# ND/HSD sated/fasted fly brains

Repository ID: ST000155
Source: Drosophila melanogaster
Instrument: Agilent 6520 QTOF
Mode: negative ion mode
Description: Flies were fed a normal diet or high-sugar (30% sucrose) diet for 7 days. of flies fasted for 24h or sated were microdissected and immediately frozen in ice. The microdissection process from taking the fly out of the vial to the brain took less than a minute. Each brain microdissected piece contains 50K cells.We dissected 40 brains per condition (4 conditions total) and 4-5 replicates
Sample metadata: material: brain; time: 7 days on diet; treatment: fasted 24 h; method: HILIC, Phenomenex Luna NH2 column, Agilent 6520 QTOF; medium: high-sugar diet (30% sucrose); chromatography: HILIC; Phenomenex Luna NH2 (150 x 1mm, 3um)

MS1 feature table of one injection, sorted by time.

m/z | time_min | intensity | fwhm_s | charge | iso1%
254.959 | 11.39 | 1.6e3 | 13 | - | -
228.930 | 11.39 | 6.4e2 | 11 | - | -
174.922 | 11.41 | 7.5e2 | 14 | - | -
262.872 | 11.41 | 7.5e2 | 9 | - | -
352.862 | 11.41 | 7.4e2 | 18 | - | -
230.919 | 11.43 | 1.2e3 | 7 | - | -
176.927 | 11.43 | 1.1e3 | 30 | - | -
94.981 | 11.43 | 1.0e3 | 24 | - | -
325.019 | 11.44 | 1.2e3 | 11 | - | -
181.002 | 11.44 | 6.3e2 | 8 | - | -
246.897 | 11.46 | 1.2e3 | 17 | - | -
234.002 | 11.46 | 7.5e2 | 12 | - | -
155.062 | 11.48 | 1.4e3 | 6 | - | -
249.035 | 11.48 | 1.2e3 | 42 | - | -
304.857 | 11.48 | 1.0e3 | 13 | - | -
258.985 | 11.48 | 7.5e2 | 10 | - | -
238.885 | 11.49 | 1.0e3 | 13 | - | -
198.965 | 11.49 | 8.7e2 | 12 | - | -
364.886 | 11.51 | 1.3e3 | 7 | - | -
240.882 | 11.51 | 6.5e2 | 11 | - | -
288.907 | 11.53 | 1.8e3 | 12 | - | -
181.006 | 11.53 | 8.1e2 | 15 | - | -
388.820 | 11.53 | 7.0e2 | 16 | - | -
189.004 | 11.53 | 6.4e2 | 11 | - | -
131.046 | 11.54 | 1.6e3 | 15 | - | -
246.978 | 11.54 | 1.2e3 | 26 | - | -
364.811 | 11.54 | 6.9e2 | 11 | - | -
296.845 | 11.54 | 6.4e2 | 6 | - | -
480.732 | 11.54 | 6.3e2 | 4 | - | -
272.005 | 11.56 | 1.6e3 | 10 | - | -
212.021 | 11.56 | 1.6e3 | 40 | - | -
198.892 | 11.56 | 1.3e3 | 24 | - | -
524.298 | 11.56 | 1.3e3 | 13 | - | -
121.030 | 11.56 | 8.0e2 | 11 | - | -
258.847 | 11.58 | 1.8e3 | 23 | - | -
212.020 | 11.58 | 1.2e3 | 14 | - | -
200.889 | 11.58 | 1.2e3 | 20 | - | -
472.716 | 11.58 | 6.5e2 | 14 | - | -
316.808 | 11.59 | 1.2e3 | 8 | - | -
488.683 | 11.59 | 6.6e2 | 21 | - | -
